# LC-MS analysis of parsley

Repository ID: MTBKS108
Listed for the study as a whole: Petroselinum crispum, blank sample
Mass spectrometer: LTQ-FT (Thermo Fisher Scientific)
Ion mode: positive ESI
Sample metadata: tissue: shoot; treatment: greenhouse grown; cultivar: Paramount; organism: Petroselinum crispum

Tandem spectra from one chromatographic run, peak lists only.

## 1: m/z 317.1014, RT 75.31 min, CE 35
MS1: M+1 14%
231.072   93, 232.241   117, 233.036   999

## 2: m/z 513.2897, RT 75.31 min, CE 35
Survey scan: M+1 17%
191.222   187, 211.251   87, 233.175   97, 235.207   120, 238.226   172, 253.274   282, 281.250   142, 339.144   132, 349.298   78, 351.261   204, 367.257   83, 368.979   125, 381.283   235, 383.400   338, 385.206   92, 394.833   134, 409.446   167, 425.420   419, 427.094   125, 439.137   591, 455.313   241, 464.965   525, 467.219   132, 470.335   125, 477.350   202, 483.331   158, 486.552   92, 495.316   999

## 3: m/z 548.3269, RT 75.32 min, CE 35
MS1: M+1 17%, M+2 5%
190.979   106, 207.041   83, 208.058   96, 209.023   122, 219.987   62, 221.081   96, 234.900   143, 235.947   78, 237.105   71, 251.129   112, 252.213   199, 253.137   208, 264.015   58, 265.081   91, 278.965   91, 279.983   72, 281.026   65, 296.119   123, 297.081   86, 322.956   244, 324.033   210, 325.043   134, 351.873   83, 352.786   132, 472.748   57, 512.905   93, 513.966   650, 514.920   999

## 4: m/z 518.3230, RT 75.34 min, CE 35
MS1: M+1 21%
184.010   999, 184.987   220, 271.025   696, 433.115   133, 475.048   33, 500.727   43, 501.441   758

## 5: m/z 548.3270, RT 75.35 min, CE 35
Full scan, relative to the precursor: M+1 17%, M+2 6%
190.924   123, 192.058   73, 207.008   140, 208.032   128, 209.016   144, 221.096   95, 234.902   185, 236.005   97, 251.075   178, 252.089   239, 253.033   302, 264.047   81, 265.142   119, 278.925   129, 280.011   102, 281.049   76, 296.036   110, 296.944   153, 322.901   349, 323.989   244, 324.986   178, 351.964   79, 352.995   113, 413.853   82, 472.804   84, 513.126   214, 513.931   860, 514.846   999

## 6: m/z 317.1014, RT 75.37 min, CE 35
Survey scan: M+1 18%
231.033   94, 232.018   166, 233.015   999, 234.043   982

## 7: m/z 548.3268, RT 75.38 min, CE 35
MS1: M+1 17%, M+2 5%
191.012   82, 207.006   73, 208.007   72, 209.065   150, 221.043   93, 234.885   127, 235.978   73, 237.027   71, 251.081   106, 252.063   119, 253.031   263, 264.085   63, 265.127   120, 278.893   91, 280.091   82, 281.100   68, 296.850   145, 309.104   55, 322.951   231, 324.151   111, 325.112   129, 340.925   51, 352.036   56, 353.042   111, 371.041   53, 472.934   57, 513.734   319, 514.822   999

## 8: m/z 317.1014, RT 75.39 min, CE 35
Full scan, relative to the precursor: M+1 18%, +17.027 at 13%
231.064   79, 232.058   143, 233.074   999, 234.059   869

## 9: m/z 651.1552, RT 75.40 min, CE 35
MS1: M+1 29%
270.978   999, 403.203   23, 433.151   47, 475.086   37, 519.084   580, 565.033   58

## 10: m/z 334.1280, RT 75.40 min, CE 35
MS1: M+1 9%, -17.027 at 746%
139.940   93, 144.056   72, 148.814   101, 165.082   86, 165.885   84, 168.963   154, 172.125   95, 194.195   158, 202.979   78, 221.941   140, 227.169   99, 239.083   108, 240.272   161, 241.133   130, 263.998   134, 273.336   279, 275.036   303, 278.280   141, 287.300   393, 290.082   201, 298.224   181, 298.986   273, 314.242   787, 316.149   999, 316.884   526, 317.934   278, 322.833   266, 331.697   154

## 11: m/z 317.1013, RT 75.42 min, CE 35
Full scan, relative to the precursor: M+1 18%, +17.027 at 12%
231.007   82, 232.056   116, 233.055   999, 234.045   520

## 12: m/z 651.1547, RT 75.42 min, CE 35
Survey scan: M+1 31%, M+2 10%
271.004   999, 403.164   26, 433.156   68, 475.093   28, 518.594   31, 519.200   603, 565.077   46, 632.986   23

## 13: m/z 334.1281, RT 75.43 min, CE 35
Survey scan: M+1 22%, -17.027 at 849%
97.035   31, 109.039   33, 112.009   55, 123.069   37, 140.822   128, 143.917   30, 164.063   94, 166.082   60, 167.989   32, 170.854   129, 180.218   79, 187.243   125, 208.016   34, 210.173   78, 213.912   48, 253.811   98, 268.244   37, 277.268   42, 287.288   58, 293.217   42, 294.033   60, 297.287   56, 313.997   642, 316.328   999, 317.225   80, 322.368   363, 323.083   314, 325.352   52

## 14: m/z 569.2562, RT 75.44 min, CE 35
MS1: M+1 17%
251.100   320, 253.277   262, 267.016   154, 310.262   145, 325.088   234, 351.240   140, 361.187   461, 379.454   440, 390.085   144, 425.177   125, 426.127   235, 429.445   214, 437.324   324, 445.025   188, 463.192   148, 469.193   146, 474.524   156, 495.274   157, 497.354   234, 509.509   597, 511.482   546, 521.461   132, 523.392   232, 533.440   214, 537.263   124, 539.469   144, 550.800   999, 551.478   164

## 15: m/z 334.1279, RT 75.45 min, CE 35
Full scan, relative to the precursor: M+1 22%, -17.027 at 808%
113.109   36, 149.916   41, 153.961   44, 156.854   79, 166.937   82, 213.220   44, 217.222   54, 250.229   73, 257.307   66, 267.136   33, 272.298   62, 275.286   52, 285.065   38, 287.291   89, 288.148   179, 290.336   62, 292.288   44, 298.272   55, 302.171   44, 305.300   53, 307.118   61, 313.844   999, 316.309   662, 317.073   129, 322.385   536, 323.137   288, 325.247   106, 331.303   64

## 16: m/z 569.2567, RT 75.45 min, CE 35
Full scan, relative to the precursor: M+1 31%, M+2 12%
208.831   170, 223.100   224, 322.180   224, 325.143   166, 329.142   170, 332.979   315, 340.205   243, 355.060   218, 361.318   195, 367.210   167, 371.161   146, 378.981   193, 385.160   182, 405.265   157, 421.213   231, 423.128   195, 426.438   598, 495.212   204, 507.356   197, 509.206   247, 511.393   170, 523.174   230, 525.096   389, 526.055   347, 527.785   166, 550.441   376, 551.444   999, 559.959   159

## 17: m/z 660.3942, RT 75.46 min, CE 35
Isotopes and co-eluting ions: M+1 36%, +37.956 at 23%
427.046   25, 445.360   194, 463.293   841, 607.448   999, 618.973   22, 642.112   43

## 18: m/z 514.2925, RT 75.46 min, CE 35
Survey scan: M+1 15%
165.907   450, 181.945   225, 192.972   268, 208.756   254, 216.094   240, 242.948   452, 261.017   345, 267.215   519, 309.780   476, 313.142   287, 326.304   254, 328.375   224, 371.216   809, 385.419   942, 394.463   697, 396.393   615, 399.454   239, 400.335   327, 423.775   490, 427.220   225, 441.134   310, 452.051   239, 456.329   283, 470.341   419, 478.805   271, 495.845   563, 496.559   999, 504.795   818

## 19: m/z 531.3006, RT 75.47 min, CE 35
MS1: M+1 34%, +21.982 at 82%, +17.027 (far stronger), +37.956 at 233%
179.105   294, 197.163   165, 223.035   234, 240.820   247, 255.286   293, 316.048   166, 325.212   325, 327.251   204, 339.002   222, 344.389   126, 353.200   119, 363.350   113, 367.415   225, 373.260   236, 378.163   215, 383.235   142, 401.105   153, 403.480   305, 448.956   173, 453.923   254, 459.154   464, 460.402   444, 463.828   241, 471.016   323, 472.934   186, 487.575   201, 493.469   267, 513.298   999

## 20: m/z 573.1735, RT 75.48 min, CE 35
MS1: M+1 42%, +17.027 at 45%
198.160   143, 239.145   189, 251.095   177, 271.194   343, 285.290   202, 287.036   773, 311.226   148, 336.242   220, 353.178   173, 358.229   151, 367.177   245, 369.231   424, 371.030   241, 373.066   189, 382.966   340, 389.221   184, 401.357   178, 429.775   526, 435.213   145, 439.140   150, 443.164   720, 482.492   159, 498.531   275, 536.026   168, 537.391   411, 541.375   329, 554.655   999, 555.399   493

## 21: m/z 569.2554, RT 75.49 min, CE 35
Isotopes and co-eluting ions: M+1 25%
252.850   263, 267.289   219, 282.307   278, 309.294   213, 311.249   216, 320.925   362, 325.292   364, 335.329   207, 341.282   346, 349.054   231, 353.240   261, 357.111   232, 381.292   494, 407.226   279, 425.356   628, 426.260   290, 435.124   211, 437.194   319, 439.367   492, 449.663   193, 491.358   214, 495.292   742, 511.389   349, 521.008   189, 527.932   245, 537.368   207, 550.238   999, 551.264   966

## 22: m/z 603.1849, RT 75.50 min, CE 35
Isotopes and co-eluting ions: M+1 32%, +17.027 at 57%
215.216   126, 252.926   116, 283.300   118, 286.017   141, 287.128   499, 288.209   147, 305.124   133, 312.940   101, 317.161   278, 321.384   118, 348.249   187, 389.222   177, 425.355   121, 431.065   329, 444.187   205, 455.536   184, 459.403   758, 460.289   137, 464.114   171, 518.338   126, 529.282   168, 544.459   223, 567.354   158, 571.439   155, 584.800   999, 585.506   366, 587.185   132, 594.035   172

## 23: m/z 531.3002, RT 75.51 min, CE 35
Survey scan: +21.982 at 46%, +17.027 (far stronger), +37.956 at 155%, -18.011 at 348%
179.120   436, 197.219   188, 252.928   190, 287.209   516, 305.083   313, 331.161   213, 335.279   171, 341.181   164, 368.966   204, 371.332   301, 385.283   271, 388.385   390, 389.343   452, 399.402   611, 401.018   230, 417.419   335, 429.405   264, 433.336   221, 443.213   789, 444.114   313, 447.336   325, 457.114   586, 463.178   230, 473.430   313, 482.551   197, 487.588   213, 496.447   409, 513.471   999

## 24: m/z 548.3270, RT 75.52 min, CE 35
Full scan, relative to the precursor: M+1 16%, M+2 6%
162.964   55, 177.141   21, 191.051   143, 207.038   266, 218.993   146, 234.982   266, 251.070   473, 263.090   165, 278.883   212, 294.901   218, 306.982   72, 321.108   39, 322.942   407, 338.752   77, 350.343   27, 351.008   126, 368.826   47, 382.814   43, 394.764   67, 412.720   72, 422.989   31, 440.993   78, 470.753   79, 511.925   118, 512.870   999

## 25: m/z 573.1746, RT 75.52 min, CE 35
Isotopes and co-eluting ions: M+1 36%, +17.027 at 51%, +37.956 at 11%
203.048   173, 225.148   131, 245.239   99, 251.223   99, 255.277   218, 287.210   999, 299.070   133, 327.274   105, 342.167   125, 354.179   107, 375.294   114, 379.307   102, 383.203   136, 385.903   114, 401.463   114, 405.113   244, 427.476   109, 429.653   678, 441.322   134, 452.860   140, 454.318   251, 498.429   258, 515.724   102, 537.383   153, 543.594   139, 550.922   105, 554.712   417, 555.325   608

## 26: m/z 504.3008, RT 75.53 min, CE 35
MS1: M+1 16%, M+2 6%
147.102   29, 163.104   42, 190.950   68, 206.978   217, 219.039   30, 234.915   31, 251.081   409, 263.085   29, 279.000   80, 294.997   72, 338.748   116, 350.932   92, 379.044   31, 394.662   48, 397.066   67, 426.751   151, 468.089   224, 468.874   999

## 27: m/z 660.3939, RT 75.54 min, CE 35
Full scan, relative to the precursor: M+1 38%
427.331   24, 445.446   241, 463.341   961, 607.273   999, 641.853   26

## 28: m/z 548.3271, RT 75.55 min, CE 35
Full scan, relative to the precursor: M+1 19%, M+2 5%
163.042   48, 191.062   177, 207.044   293, 218.965   164, 234.926   253, 237.146   23, 251.084   466, 263.099   194, 279.061   225, 294.949   194, 306.945   74, 321.133   34, 322.993   483, 339.121   57, 350.787   153, 368.835   55, 382.790   63, 394.924   95, 412.962   77, 423.041   26, 441.104   69, 470.746   76, 512.210   264, 512.903   999

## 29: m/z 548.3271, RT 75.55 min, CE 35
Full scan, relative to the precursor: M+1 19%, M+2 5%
163.111   35, 191.004   107, 207.000   159, 219.032   81, 234.978   169, 251.101   330, 252.120   26, 263.038   103, 278.940   132, 294.882   136, 301.183   21, 306.988   57, 321.081   26, 322.927   333, 324.015   23, 338.999   39, 350.893   104, 369.000   56, 382.821   44, 394.796   72, 412.871   67, 441.057   58, 470.780   65, 512.045   137, 512.927   999, 514.092   66

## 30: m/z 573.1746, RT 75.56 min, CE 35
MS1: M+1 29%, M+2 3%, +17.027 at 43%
203.102   396, 209.074   43, 243.084   58, 269.077   44, 287.129   999, 291.316   42, 313.269   47, 315.999   98, 327.221   46, 351.863   66, 357.192   51, 359.221   76, 373.110   50, 396.849   106, 429.508   48, 443.146   129, 449.327   44, 464.528   82, 484.115   43, 489.208   47, 499.225   90, 501.353   51, 527.228   159, 537.217   79, 543.326   54, 554.400   156, 555.220   207, 562.500   117

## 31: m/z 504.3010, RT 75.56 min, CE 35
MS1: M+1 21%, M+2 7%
146.920   27, 163.122   31, 191.058   44, 207.089   209, 219.069   50, 235.120   32, 251.032   288, 263.054   54, 279.058   80, 294.911   68, 307.002   28, 338.814   131, 350.956   80, 394.927   32, 396.994   61, 426.838   81, 468.170   258, 469.016   999

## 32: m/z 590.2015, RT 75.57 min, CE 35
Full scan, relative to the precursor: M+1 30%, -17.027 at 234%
177.216   110, 195.031   109, 204.943   171, 216.913   91, 287.246   90, 303.929   223, 311.342   142, 361.098   127, 392.320   186, 441.060   116, 447.087   369, 447.804   447, 465.256   167, 472.459   100, 494.862   93, 500.324   112, 501.362   150, 514.187   210, 524.574   220, 529.480   229, 541.436   146, 543.902   275, 545.281   300, 555.181   150, 557.131   138, 568.415   181, 571.497   270, 572.526   999

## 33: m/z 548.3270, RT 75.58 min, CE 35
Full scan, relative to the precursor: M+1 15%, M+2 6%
163.127   74, 177.065   27, 190.985   174, 207.062   277, 218.993   174, 234.933   280, 251.010   473, 263.072   196, 278.948   208, 294.962   249, 307.093   67, 322.909   464, 339.075   57, 350.870   145, 368.867   47, 382.803   50, 394.805   101, 404.468   21, 413.103   61, 422.976   29, 441.154   72, 470.483   61, 471.105   45, 512.302   323, 513.035   999

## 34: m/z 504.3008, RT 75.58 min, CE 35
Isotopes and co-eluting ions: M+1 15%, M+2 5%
146.973   48, 162.986   20, 190.961   63, 207.075   239, 219.013   53, 234.876   21, 251.009   375, 263.067   70, 278.818   97, 294.949   109, 307.006   51, 338.260   34, 338.926   89, 350.961   74, 382.846   20, 394.763   40, 397.120   63, 426.731   159, 468.146   141, 468.874   999, 486.293   21

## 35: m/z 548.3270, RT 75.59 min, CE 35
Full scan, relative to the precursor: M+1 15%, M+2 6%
162.911   28, 190.964   103, 207.038   175, 218.973   88, 234.944   175, 251.052   347, 252.161   41, 263.153   125, 278.967   128, 294.939   162, 295.936   22, 301.220   37, 307.025   51, 321.044   29, 322.925   346, 323.982   40, 338.933   48, 350.950   102, 368.855   41, 382.778   54, 394.822   70, 412.866   69, 441.015   58, 470.751   106, 511.387   30, 512.294   194, 512.943   999, 513.998   142

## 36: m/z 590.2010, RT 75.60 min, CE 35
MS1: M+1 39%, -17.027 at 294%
217.901   215, 239.176   623, 242.136   200, 271.228   192, 286.104   188, 287.070   289, 303.667   212, 310.297   261, 327.180   516, 345.057   324, 375.287   206, 446.465   239, 447.235   999, 452.541   207, 464.039   292, 473.136   250, 498.697   355, 501.320   321, 537.698   195, 540.406   212, 544.066   440, 553.339   366, 559.253   258, 559.899   263, 567.185   582, 571.506   986, 572.269   455, 573.332   219

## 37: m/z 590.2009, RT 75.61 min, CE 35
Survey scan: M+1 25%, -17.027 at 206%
177.083   177, 235.214   292, 279.134   205, 287.170   226, 311.253   381, 349.353   356, 359.285   290, 382.397   188, 429.070   325, 440.276   322, 445.428   205, 447.356   999, 468.679   248, 471.350   187, 473.302   240, 501.421   201, 514.966   227, 516.213   306, 535.442   287, 544.465   182, 554.440   722, 556.019   195, 559.246   196, 567.007   372, 568.767   195, 571.284   649, 572.414   940, 573.124   445

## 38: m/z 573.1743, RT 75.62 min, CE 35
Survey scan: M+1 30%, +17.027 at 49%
181.096   51, 202.206   80, 203.098   419, 241.212   47, 287.148   999, 288.186   537, 343.338   62, 371.145   94, 372.353   52, 373.273   90, 383.369   75, 389.654   50, 427.320   89, 430.497   165, 431.916   53, 440.952   50, 443.313   157, 444.244   51, 468.382   69, 485.385   54, 490.080   145, 495.505   54, 499.372   130, 513.083   70, 542.398   68, 551.647   60, 555.873   256, 556.493   229

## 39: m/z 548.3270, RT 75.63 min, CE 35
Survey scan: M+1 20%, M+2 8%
162.990   32, 191.012   96, 207.039   191, 208.084   26, 219.042   108, 234.939   196, 251.053   338, 252.170   59, 263.120   120, 278.964   151, 294.876   148, 301.191   55, 306.916   47, 322.969   377, 324.024   56, 324.915   28, 339.016   59, 350.875   130, 368.843   57, 382.695   61, 394.890   48, 412.849   71, 441.104   46, 470.168   27, 470.880   60, 512.155   170, 512.909   999, 513.942   214

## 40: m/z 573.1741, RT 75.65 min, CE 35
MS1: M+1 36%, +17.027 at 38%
202.972   331, 203.989   50, 245.204   28, 253.187   36, 267.942   35, 287.029   999, 288.136   322, 295.058   39, 311.263   61, 342.814   31, 369.091   30, 371.218   176, 381.175   67, 389.397   32, 397.315   29, 415.983   55, 430.514   96, 431.266   49, 443.254   45, 467.264   32, 471.312   33, 489.502   83, 490.216   45, 497.164   32, 499.476   40, 513.436   47, 527.987   39, 555.979   225

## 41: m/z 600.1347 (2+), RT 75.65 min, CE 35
457.036   999, 515.364   44

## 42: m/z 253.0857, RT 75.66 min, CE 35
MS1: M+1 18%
102.986   39, 128.939   124, 151.049   999, 152.024   63, 167.125   30, 179.021   47, 184.942   23, 197.029   84, 225.156   91, 238.102   148, 239.218   21

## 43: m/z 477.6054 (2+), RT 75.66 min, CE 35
219.706   93, 256.571   146, 271.069   280, 272.184   264, 273.032   173, 285.115   126, 286.130   306, 287.248   142, 304.313   138, 329.208   189, 334.334   180, 335.276   359, 336.429   116, 383.279   105, 389.199   232, 390.276   300, 403.245   230, 407.006   99, 416.144   98, 419.093   207, 422.233   196, 441.246   123, 444.314   87, 459.137   999, 460.244   363, 463.187   116, 468.113   191, 669.199   351

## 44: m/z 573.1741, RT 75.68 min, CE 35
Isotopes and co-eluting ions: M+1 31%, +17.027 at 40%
173.947   24, 196.134   37, 201.973   36, 203.077   461, 204.117   123, 215.128   42, 269.214   44, 287.154   999, 288.199   691, 325.399   32, 345.081   23, 354.166   65, 371.226   153, 372.087   55, 383.289   26, 397.192   38, 400.364   22, 431.209   24, 441.364   23, 443.041   29, 449.122   34, 485.139   38, 489.279   30, 490.139   62, 501.038   27, 528.612   41, 555.489   133, 556.260   174

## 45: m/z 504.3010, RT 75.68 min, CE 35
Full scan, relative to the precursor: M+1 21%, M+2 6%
190.881   32, 206.966   107, 208.084   116, 219.048   28, 219.994   34, 250.975   114, 252.096   247, 263.006   31, 264.141   40, 279.015   38, 279.977   38, 295.059   43, 296.061   39, 301.126   56, 307.931   25, 338.827   33, 339.828   78, 351.893   57, 395.944   42, 397.224   21, 398.124   37, 427.122   21, 427.922   74, 469.242   257, 469.930   999, 487.157   26

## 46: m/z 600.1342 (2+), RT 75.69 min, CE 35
456.998   999, 477.097   20, 515.451   36

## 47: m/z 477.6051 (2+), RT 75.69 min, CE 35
156.100   75, 162.150   76, 252.042   92, 255.030   117, 271.144   294, 273.287   201, 283.351   187, 286.025   182, 287.163   179, 295.007   80, 333.057   195, 335.253   350, 336.474   244, 345.325   93, 375.400   122, 393.155   145, 397.067   110, 416.366   177, 417.316   72, 419.364   155, 431.206   78, 434.049   138, 434.816   75, 459.290   999, 460.249   184, 463.172   263, 468.472   103, 669.216   257

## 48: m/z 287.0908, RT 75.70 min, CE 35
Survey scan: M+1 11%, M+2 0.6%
203.023   999

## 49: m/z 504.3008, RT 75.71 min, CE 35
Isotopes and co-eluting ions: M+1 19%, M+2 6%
146.975   24, 190.960   38, 207.013   97, 207.996   103, 219.046   30, 220.003   32, 250.950   148, 252.047   236, 263.069   35, 264.082   54, 278.867   48, 279.970   34, 295.046   37, 295.975   50, 301.186   39, 307.991   23, 338.695   43, 339.781   86, 350.869   21, 351.918   50, 395.898   40, 397.064   21, 398.054   48, 426.875   24, 427.812   118, 469.119   219, 469.965   999

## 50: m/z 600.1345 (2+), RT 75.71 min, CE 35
457.020   999, 515.385   39

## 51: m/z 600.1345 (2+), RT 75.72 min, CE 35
457.250   999
